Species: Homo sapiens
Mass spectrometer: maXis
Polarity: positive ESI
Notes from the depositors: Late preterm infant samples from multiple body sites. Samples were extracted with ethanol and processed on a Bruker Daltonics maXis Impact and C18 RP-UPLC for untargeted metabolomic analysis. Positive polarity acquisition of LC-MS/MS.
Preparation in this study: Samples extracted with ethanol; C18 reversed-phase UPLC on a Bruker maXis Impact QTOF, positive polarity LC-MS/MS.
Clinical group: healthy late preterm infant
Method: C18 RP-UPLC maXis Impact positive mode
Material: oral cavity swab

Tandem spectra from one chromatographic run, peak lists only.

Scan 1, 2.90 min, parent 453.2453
(105.0377 : 5); (149.0673 : 4); (151.0437 : 4); (209.1212 : 3); (215.0780 : 3)
(225.1167 : 25); (233.0844 : 5); (239.1340 : 50); (240.1356 : 7); (241.0937 : 4)
(251.1006 : 5); (251.1331 : 16); (252.1362 : 3); (259.0973 : 8); (265.1519 : 4)
(267.1336 : 3); (267.1681 : 8); (268.0884 : 4); (277.1050 : 4); (283.1319 : 4)
(317.0930 : 3); (334.1099 : 4); (391.2123 : 5); (435.2343 : 68); (436.2349 : 15)
(437.2439 : 4); (451.2308 : 26); (453.2457 : 100)

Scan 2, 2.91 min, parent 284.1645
(95.0528 : 5); (97.0686 : 10); (99.0465 : 7); (109.0705 : 5); (121.0705 : 10)
(133.0355 : 6); (133.1048 : 7); (135.0865 : 9); (136.0845 : 5); (137.0641 : 11)
(149.0653 : 5); (150.0721 : 9); (151.0741 : 7); (159.0378 : 6); (161.1042 : 8)
(163.1157 : 5); (167.0769 : 10); (197.0191 : 7); (202.1108 : 6); (215.0275 : 11)
(215.1017 : 11); (249.1234 : 6); (259.0965 : 13); (265.1510 : 100); (266.1538 : 15)
(282.1085 : 9); (282.1509 : 12); (284.1664 : 24)

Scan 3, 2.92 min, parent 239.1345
(71.0524 : 5); (91.0588 : 5); (95.0526 : 8); (99.0484 : 6); (102.0378 : 4)
(105.0381 : 53); (105.0748 : 4); (106.0412 : 6); (109.0695 : 9); (111.0854 : 6)
(119.0895 : 5); (121.0708 : 6); (123.0496 : 4); (123.0831 : 4); (131.0896 : 4)
(135.0497 : 4); (153.0661 : 5); (163.0830 : 11); (179.1255 : 4); (185.0535 : 4)
(207.1070 : 16); (215.0294 : 5); (221.1219 : 16); (239.1352 : 100)

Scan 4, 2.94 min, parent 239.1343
(79.0577 : 5); (91.0563 : 8); (95.0523 : 16); (99.0475 : 12); (105.0381 : 76)
(105.0747 : 5); (106.0405 : 7); (109.0700 : 11); (111.0845 : 5); (123.0467 : 7)
(133.0679 : 6); (133.1117 : 5); (135.0500 : 57); (145.1059 : 5); (147.0888 : 5)
(163.0836 : 6); (171.0312 : 5); (179.0527 : 5); (179.0797 : 9); (197.0199 : 8)
(207.1075 : 13); (215.0317 : 8); (220.1420 : 8); (239.1339 : 100)

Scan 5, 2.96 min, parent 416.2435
(81.0743 : 5); (99.0484 : 7); (102.0950 : 6); (115.0439 : 7); (123.1217 : 25)
(124.1256 : 4); (145.0548 : 12); (159.0714 : 32); (202.1150 : 53); (203.1164 : 7)
(216.1313 : 100); (217.1326 : 11); (228.1315 : 4); (242.1466 : 7); (416.2441 : 19)

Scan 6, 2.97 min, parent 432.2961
(87.0482 : 6); (89.0635 : 94); (133.0911 : 100); (134.0956 : 7); (151.0469 : 6)
(177.1197 : 37); (178.1227 : 4); (184.0806 : 4); (221.1459 : 5); (231.0643 : 4)
(233.0891 : 5); (249.0754 : 7); (371.2390 : 4); (415.2702 : 13)

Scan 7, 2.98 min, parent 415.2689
(81.0753 : 4); (84.0857 : 5); (87.0477 : 6); (89.0628 : 58); (102.0950 : 5)
(105.0376 : 6); (107.0775 : 4); (115.0434 : 10); (123.1213 : 22); (133.0916 : 47)
(145.0550 : 32); (159.0726 : 12); (162.0823 : 7); (177.1207 : 11); (202.1152 : 100)
(203.1179 : 10); (216.1313 : 44); (228.1313 : 5); (231.0624 : 5); (239.1343 : 16)
(247.0374 : 4); (249.0771 : 4)

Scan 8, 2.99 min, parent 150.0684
(77.0428 : 23); (91.0594 : 5); (95.0533 : 33); (105.0389 : 100); (106.0435 : 9)
(143.0084 : 5)

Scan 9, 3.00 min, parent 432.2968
(87.0480 : 6); (89.0639 : 97); (90.0667 : 6); (105.0361 : 5); (133.0910 : 100)
(134.0947 : 7); (149.0674 : 4); (151.0457 : 4); (167.1156 : 5); (177.1193 : 27)
(185.0556 : 5); (203.0651 : 4); (209.0032 : 5); (213.0525 : 6); (217.0842 : 5)
(227.0152 : 4); (231.0607 : 19); (233.0876 : 4); (249.0769 : 27); (257.0897 : 5)
(275.0909 : 10); (371.2432 : 4); (415.2704 : 14); (416.2737 : 4)

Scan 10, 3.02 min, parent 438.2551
(105.0376 : 13); (149.0632 : 7); (167.1129 : 7); (189.0915 : 5); (207.1071 : 11)
(209.1259 : 7); (211.1039 : 10); (221.0850 : 7); (225.1181 : 48); (229.0928 : 10)
(231.0643 : 9); (233.0911 : 9); (239.1065 : 5); (239.1358 : 24); (247.0979 : 6)
(249.0780 : 12); (251.0957 : 17); (251.1348 : 11); (253.1479 : 9); (261.0736 : 5)
(263.0933 : 5); (265.1183 : 5); (265.1484 : 8); (267.1650 : 6); (283.0374 : 6)
(285.0754 : 11); (286.0801 : 6); (438.2561 : 100)

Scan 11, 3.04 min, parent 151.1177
(77.0425 : 18); (91.0588 : 6); (93.0750 : 4); (95.0534 : 42); (96.0543 : 6)
(105.0395 : 100); (106.0403 : 13); (109.0674 : 4); (149.0647 : 10)

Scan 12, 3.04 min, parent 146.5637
(77.0417 : 21); (79.0572 : 4); (95.0536 : 39); (105.0393 : 100)

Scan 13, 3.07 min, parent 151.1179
(77.0425 : 21); (95.0531 : 44); (105.0398 : 100); (106.0433 : 23); (115.0109 : 5)
(149.0646 : 14)

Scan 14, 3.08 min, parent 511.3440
(265.1517 : 15); (267.1674 : 100); (268.1706 : 16)

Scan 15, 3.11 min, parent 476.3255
(87.0471 : 4); (89.0636 : 77); (133.0913 : 100); (134.0947 : 8); (177.1200 : 34)
(216.1309 : 7); (233.0881 : 4); (265.1551 : 4); (267.1650 : 7); (459.2993 : 14)

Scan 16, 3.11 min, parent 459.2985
(87.0488 : 8); (89.0641 : 100); (105.0373 : 4); (107.0749 : 6); (130.0913 : 5)
(133.0915 : 87); (134.0953 : 7); (137.0651 : 4); (149.0662 : 10); (177.1187 : 20)
(203.0733 : 5); (233.0859 : 10); (246.1472 : 6); (249.1219 : 11); (251.1382 : 11)
(253.1145 : 6); (253.1530 : 15); (255.1283 : 5); (261.1174 : 5); (317.1490 : 5)
(320.1155 : 4)

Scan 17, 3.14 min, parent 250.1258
(115.0593 : 26); (116.0673 : 25); (117.0743 : 19); (128.0671 : 38); (129.0750 : 83)
(131.0906 : 40); (141.0752 : 54); (142.0834 : 28); (144.0625 : 42); (145.0703 : 36)
(146.0780 : 20); (156.0639 : 22); (157.0708 : 51); (158.0775 : 20); (159.0871 : 100)
(161.0679 : 18); (161.1031 : 18); (169.0773 : 18); (170.0804 : 40); (171.0868 : 23)
(173.0669 : 24); (175.0833 : 17); (187.0838 : 47); (189.0604 : 21); (189.0977 : 18)
(203.0781 : 50); (204.0865 : 45); (216.0869 : 20)

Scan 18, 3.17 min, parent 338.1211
(81.0750 : 15); (105.0374 : 59); (123.0850 : 27); (135.0881 : 17); (137.0660 : 20)
(147.0382 : 18); (149.0599 : 18); (151.0781 : 29); (153.0958 : 25); (179.0760 : 16)
(181.0559 : 20); (197.0163 : 15); (215.0321 : 33); (216.0334 : 15); (224.1066 : 17)
(232.0791 : 43); (234.0953 : 15); (237.0596 : 19); (244.0286 : 17); (269.1393 : 15)
(299.0912 : 15); (323.1930 : 15); (338.1201 : 100)

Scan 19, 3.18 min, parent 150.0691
(77.0421 : 14); (95.0534 : 38); (105.0384 : 100)

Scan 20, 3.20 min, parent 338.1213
(95.0560 : 19); (105.0370 : 80); (125.0653 : 21); (150.9892 : 26); (152.0690 : 19)
(155.0797 : 19); (161.1049 : 19); (179.0101 : 19); (189.0614 : 21); (201.0534 : 19)
(215.0296 : 40); (226.0138 : 27); (241.0863 : 21); (249.1266 : 21); (259.0227 : 48)
(261.1117 : 19); (269.0573 : 23); (323.1984 : 36); (338.1247 : 100)

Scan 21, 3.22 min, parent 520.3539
(87.0482 : 7); (89.0635 : 81); (90.0668 : 4); (131.0772 : 5); (133.0917 : 100)
(134.0938 : 9); (177.1190 : 38); (221.1479 : 11); (265.1526 : 9); (267.1664 : 5)
(279.1332 : 5); (291.1324 : 7); (295.1649 : 4); (337.1192 : 10); (503.3286 : 14)

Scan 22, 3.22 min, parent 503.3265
(89.0643 : 100); (90.0723 : 6); (133.0916 : 82); (134.0930 : 8); (149.0683 : 5)
(177.1203 : 27); (207.1216 : 7); (215.0323 : 6); (215.0660 : 6); (217.0489 : 7)
(243.1279 : 5); (251.1365 : 10); (259.0967 : 7); (261.1216 : 26); (262.1241 : 7)
(263.1298 : 9); (265.1179 : 11); (265.1516 : 42); (267.1698 : 21); (277.1148 : 6)
(279.1327 : 7); (291.1336 : 12); (292.1400 : 8); (295.1610 : 9); (299.1288 : 7)
(319.1216 : 6); (500.2176 : 8); (501.2150 : 7)

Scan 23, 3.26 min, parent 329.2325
(95.0900 : 14); (105.0382 : 25); (109.1058 : 11); (112.0922 : 6); (116.0752 : 12)
(119.0885 : 4); (130.1014 : 5); (137.0658 : 14); (137.1022 : 13); (149.0663 : 100)
(151.0471 : 5); (151.0811 : 12); (155.1130 : 60); (156.1174 : 5); (158.0991 : 16)
(175.1263 : 28); (195.0892 : 5); (227.1171 : 6); (237.0989 : 4); (253.0965 : 5)
(329.2338 : 35)

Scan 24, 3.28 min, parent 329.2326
(95.0908 : 7); (105.0387 : 29); (109.1059 : 7); (137.0661 : 19); (149.0667 : 100)
(150.0701 : 4); (151.0831 : 13); (155.1139 : 15); (157.0707 : 5); (158.1000 : 5)
(163.0815 : 8); (167.0894 : 4); (175.1257 : 10); (195.0885 : 7); (202.1154 : 4)
(221.0707 : 4); (221.1054 : 5); (225.0996 : 6); (227.1181 : 8); (253.0942 : 6)
(253.1314 : 6); (255.1120 : 4); (285.1234 : 6); (329.2318 : 7)

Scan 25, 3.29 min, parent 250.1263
(91.0595 : 19); (115.0594 : 31); (116.0679 : 20); (128.0681 : 52); (129.0753 : 82)
(131.0909 : 34); (141.0764 : 52); (142.0821 : 29); (144.0631 : 52); (145.0710 : 36)
(146.0776 : 24); (157.0715 : 56); (158.0782 : 25); (159.0876 : 100); (160.0914 : 21)
(161.0670 : 23); (161.1030 : 19); (170.0799 : 57); (171.0870 : 30); (172.0590 : 21)
(173.0667 : 18); (175.0826 : 20); (187.0836 : 54); (189.0626 : 30); (189.0978 : 30)
(203.0795 : 54); (204.0868 : 55); (216.0874 : 18)

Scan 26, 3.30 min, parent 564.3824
(87.0480 : 5); (89.0637 : 55); (131.0762 : 6); (133.0919 : 100); (134.0962 : 8)
(175.1030 : 5); (177.1199 : 37); (221.1494 : 6); (249.1224 : 8); (307.1636 : 6)
(323.1575 : 5); (337.1200 : 14); (547.3543 : 18); (548.3610 : 4); (564.3826 : 5)

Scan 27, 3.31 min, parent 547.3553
(87.0477 : 6); (89.0634 : 68); (90.0679 : 8); (131.0774 : 6); (133.0918 : 85)
(134.0944 : 6); (175.1045 : 5); (177.1205 : 23); (181.0577 : 4); (217.1643 : 4)
(221.1522 : 5); (233.0896 : 10); (249.1234 : 13); (265.1554 : 10); (267.1672 : 10)
(283.1638 : 5); (285.1415 : 5); (305.1440 : 5); (307.1636 : 22); (319.1252 : 7)
(335.1604 : 4); (337.1188 : 100); (338.1244 : 19); (385.1415 : 4); (545.2260 : 11)
(547.3602 : 4)

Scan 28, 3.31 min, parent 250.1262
(115.0591 : 31); (128.0671 : 41); (129.0754 : 67); (131.0919 : 45); (141.0762 : 45)
(142.0834 : 39); (144.0637 : 39); (145.0721 : 31); (146.0780 : 23); (157.0706 : 57)
(158.0792 : 30); (159.0881 : 100); (160.0908 : 19); (161.0663 : 24); (161.1036 : 25)
(169.0755 : 16); (170.0791 : 38); (171.0860 : 26); (172.0594 : 17); (173.0667 : 28)
(175.0824 : 31); (187.0845 : 42); (189.0638 : 32); (189.0981 : 16); (203.0788 : 42)
(204.0864 : 50); (205.0950 : 17); (216.0885 : 16)

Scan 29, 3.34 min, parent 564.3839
(89.0646 : 8); (133.0928 : 8); (177.1207 : 10); (181.0567 : 7); (249.1224 : 7)
(265.1555 : 6); (267.1685 : 86); (268.1709 : 7); (283.1329 : 19); (301.0951 : 6)
(301.1464 : 100); (302.1490 : 7); (303.1451 : 6); (307.1690 : 8); (319.1125 : 71)
(319.1603 : 24); (320.1132 : 10); (321.1128 : 31); (321.1460 : 40); (322.1504 : 7)
(323.1609 : 24); (325.1758 : 6); (337.0764 : 8); (337.1235 : 80); (338.1216 : 11)
(339.1241 : 24); (365.1456 : 6); (527.3109 : 14)

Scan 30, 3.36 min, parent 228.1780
(81.0742 : 23); (85.0696 : 20); (91.0589 : 18); (93.0745 : 39); (95.0544 : 18)
(95.0903 : 40); (97.0689 : 38); (99.0480 : 14); (105.0404 : 29); (105.0745 : 31)
(107.0905 : 36); (109.0699 : 30); (109.1062 : 95); (110.1090 : 13); (119.0909 : 15)
(121.1062 : 21); (123.0864 : 79); (123.1227 : 14); (133.1075 : 49); (135.0871 : 14)
(137.1009 : 15); (149.1388 : 27); (151.1193 : 100); (152.1220 : 16); (158.1158 : 15)
(169.1315 : 12); (197.0213 : 14); (215.0348 : 12)

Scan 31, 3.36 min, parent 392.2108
(137.0674 : 5); (167.0786 : 6); (177.0994 : 12); (189.0998 : 4); (193.0933 : 8)
(219.1110 : 6); (260.1623 : 100); (261.1645 : 11)

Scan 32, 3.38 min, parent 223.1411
(81.0743 : 12); (91.0591 : 17); (93.0749 : 16); (95.0548 : 15); (95.0895 : 9)
(97.0702 : 15); (105.0400 : 28); (105.0749 : 16); (107.0905 : 20); (109.0689 : 7)
(109.1065 : 33); (123.0857 : 21); (123.1215 : 8); (133.0228 : 8); (133.1073 : 17)
(137.1048 : 8); (142.0691 : 9); (149.1033 : 7); (151.0781 : 22); (159.0438 : 9)
(160.0845 : 7); (162.0365 : 15); (177.0525 : 7); (185.0579 : 8); (190.0360 : 12)
(203.0676 : 21); (215.0346 : 10); (223.1404 : 100)

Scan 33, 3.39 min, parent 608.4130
(87.0493 : 4); (89.0641 : 39); (131.0763 : 4); (133.0922 : 66); (134.0955 : 6)
(177.1205 : 27); (221.1493 : 5); (267.1691 : 100); (268.1730 : 11); (365.1544 : 15)
(591.3862 : 15); (592.3896 : 5); (608.4101 : 4)

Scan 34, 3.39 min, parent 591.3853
(87.0489 : 11); (89.0646 : 81); (90.0659 : 5); (133.0921 : 100); (134.0952 : 7)
(167.0772 : 5); (175.1049 : 4); (177.1205 : 33); (209.1631 : 6); (267.1689 : 38)
(275.1021 : 12); (283.1361 : 6); (289.1549 : 5); (293.1520 : 6); (301.1459 : 25)
(302.1478 : 4); (317.0756 : 6); (337.1170 : 5); (345.1406 : 5); (346.1348 : 19)
(347.1379 : 6); (349.1408 : 5); (349.1799 : 10); (351.1927 : 14); (381.1044 : 4)

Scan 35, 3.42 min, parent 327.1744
(95.0532 : 7); (105.0381 : 7); (105.0747 : 9); (123.0847 : 7); (131.0554 : 11)
(133.0721 : 21); (135.0855 : 8); (137.0660 : 100); (138.0697 : 11); (145.0237 : 7)
(145.0719 : 15); (151.0823 : 22); (159.0418 : 7); (163.0829 : 25); (175.0864 : 7)
(185.0558 : 19); (187.0757 : 8); (203.0689 : 34); (205.0816 : 10); (211.0742 : 8)
(215.0708 : 7); (217.0856 : 10); (221.0802 : 10); (229.0849 : 28); (247.0969 : 48)
(283.1335 : 30); (301.1459 : 39); (325.2148 : 74)

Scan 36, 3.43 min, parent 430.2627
(81.0730 : 4); (84.0848 : 5); (99.0489 : 5); (102.0962 : 6); (115.0449 : 17)
(123.1225 : 20); (159.0724 : 35); (216.1333 : 100); (217.1357 : 11); (242.1479 : 7)
(263.0923 : 5); (283.1349 : 5); (301.1447 : 10); (430.2636 : 11)

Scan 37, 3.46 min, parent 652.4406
(89.0645 : 26); (133.0922 : 48); (175.1054 : 5); (177.1208 : 23); (221.1478 : 6)
(307.1674 : 6); (337.1202 : 100); (338.1245 : 20); (635.4146 : 9); (652.4422 : 6)

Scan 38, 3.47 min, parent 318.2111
(89.0646 : 6); (99.0500 : 10); (105.0386 : 54); (106.0415 : 25); (107.0522 : 5)
(109.0691 : 7); (111.0863 : 5); (119.0922 : 6); (123.0492 : 10); (125.0636 : 7)
(135.0837 : 5); (147.0507 : 15); (149.0669 : 100); (149.1039 : 5); (150.0702 : 99)
(151.0727 : 11); (165.0260 : 13); (165.0987 : 9); (167.0409 : 68); (183.1122 : 13)
(193.0943 : 21); (197.0561 : 5); (203.0689 : 7); (203.1162 : 5); (215.0324 : 6)
(240.0936 : 6); (247.0963 : 5); (302.2209 : 6)

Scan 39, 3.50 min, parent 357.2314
(81.0745 : 20); (84.0854 : 16); (99.0498 : 15); (102.0965 : 14); (105.0388 : 66)
(115.0446 : 23); (123.0488 : 10); (123.1236 : 36); (143.1018 : 38); (145.0555 : 30)
(149.0661 : 13); (151.0809 : 12); (159.0719 : 31); (163.0830 : 86); (176.0984 : 10)
(184.1386 : 10); (202.1174 : 70); (203.1211 : 12); (207.0629 : 9); (211.1015 : 10)
(216.1334 : 100); (217.1348 : 9); (227.0722 : 12); (228.1347 : 12); (233.0796 : 17)
(245.0767 : 26); (251.0918 : 11); (263.0938 : 32)

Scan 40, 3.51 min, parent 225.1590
(81.0744 : 15); (91.0606 : 10); (93.0742 : 22); (95.0542 : 8); (95.0889 : 7)
(99.0494 : 29); (105.0384 : 10); (105.0749 : 17); (107.0915 : 14); (109.0705 : 17)
(109.1061 : 8); (111.0849 : 8); (119.0906 : 8); (121.0705 : 10); (123.0859 : 10)
(123.1246 : 9); (133.1073 : 7); (134.0783 : 10); (135.0861 : 21); (137.1021 : 16)
(149.0656 : 7); (149.1036 : 36); (150.1106 : 16); (151.1195 : 8); (189.0520 : 12)
(192.1232 : 10); (207.1468 : 100); (208.1492 : 8)

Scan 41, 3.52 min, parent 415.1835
(209.0570 : 6); (227.0698 : 25); (245.0812 : 86); (246.0842 : 8); (263.0923 : 100)
(264.0953 : 11); (281.1051 : 6); (415.1836 : 7)

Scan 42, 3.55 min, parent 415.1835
(189.0508 : 5); (209.0583 : 6); (227.0693 : 26); (245.0808 : 82); (246.0837 : 5)
(263.0931 : 100); (264.0945 : 8); (281.1040 : 5); (415.1850 : 5)

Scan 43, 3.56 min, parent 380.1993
(105.0400 : 5); (150.0752 : 9); (165.0973 : 4); (245.0806 : 4); (248.0767 : 5)
(248.1514 : 100); (249.1550 : 14)

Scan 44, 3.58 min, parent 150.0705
(77.0429 : 30); (95.0543 : 34); (105.0395 : 100); (106.0455 : 8)

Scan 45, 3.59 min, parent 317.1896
(105.0389 : 17); (107.0544 : 100); (108.0581 : 7); (133.0712 : 23); (145.0716 : 7)
(147.0874 : 12); (149.0670 : 46); (150.0704 : 4); (161.1041 : 4); (187.1211 : 8)

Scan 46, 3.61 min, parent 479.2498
(107.0543 : 100); (108.0576 : 8); (121.0704 : 4); (133.0716 : 25); (145.0716 : 7)
(147.0878 : 14); (149.0673 : 7); (161.1039 : 8); (173.0681 : 5); (187.1206 : 29)
(188.1242 : 5); (281.1663 : 15)

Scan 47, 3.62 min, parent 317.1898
(105.0389 : 42); (107.0543 : 73); (108.0579 : 5); (133.0713 : 17); (145.0721 : 5)
(147.0882 : 6); (149.0670 : 100); (150.0704 : 10); (187.1204 : 5)

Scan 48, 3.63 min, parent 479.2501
(107.0541 : 100); (108.0583 : 9); (131.0547 : 6); (133.0711 : 26); (134.0753 : 5)
(145.0711 : 5); (147.0878 : 19); (149.0668 : 7); (161.1041 : 6); (173.0669 : 4)
(187.1209 : 29); (188.1256 : 8); (267.1716 : 8); (281.1666 : 13)

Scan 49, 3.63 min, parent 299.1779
(95.0544 : 15); (97.0704 : 14); (107.0543 : 100); (108.0587 : 11); (109.0699 : 13)
(111.0861 : 11); (123.0884 : 11); (125.0675 : 19); (131.0562 : 23); (133.0704 : 15)
(133.1085 : 14); (135.0879 : 19); (145.0723 : 11); (145.1086 : 12); (147.0860 : 18)
(149.0659 : 38); (149.1034 : 23); (153.0989 : 16); (163.1200 : 12); (191.1174 : 11)
(195.1121 : 10); (209.1270 : 19); (211.0844 : 19); (231.0987 : 11); (237.1006 : 17)
(249.1111 : 11); (249.1599 : 17); (297.1822 : 18)

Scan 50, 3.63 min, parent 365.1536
(105.0392 : 17); (107.0531 : 18); (109.0708 : 8); (124.0918 : 7); (125.0635 : 7)
(135.0860 : 8); (137.1027 : 8); (139.0800 : 7); (147.1209 : 6); (149.0671 : 14)
(151.0795 : 7); (157.1084 : 7); (165.0972 : 9); (168.0820 : 7); (215.0388 : 9)
(225.1252 : 7); (251.1034 : 6); (251.1394 : 8); (285.0756 : 9); (303.1767 : 7)
(319.1289 : 6); (347.2006 : 12); (349.1767 : 7); (363.1954 : 30); (365.1540 : 100)

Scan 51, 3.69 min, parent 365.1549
(99.0500 : 16); (105.0398 : 100); (107.0555 : 60); (122.0410 : 14); (133.1092 : 12)
(137.0658 : 94); (138.0712 : 14); (145.0250 : 15); (149.0658 : 52); (150.0741 : 18)
(151.0823 : 17); (163.0369 : 24); (163.0839 : 25); (179.0113 : 26); (181.0476 : 17)
(197.0215 : 24); (215.0338 : 74); (230.0838 : 47); (247.0837 : 14); (248.1514 : 95)
(265.0882 : 32); (267.0642 : 16); (283.0385 : 17); (285.0777 : 41); (327.1273 : 13)
(349.2128 : 40); (363.1959 : 24); (365.1579 : 51)
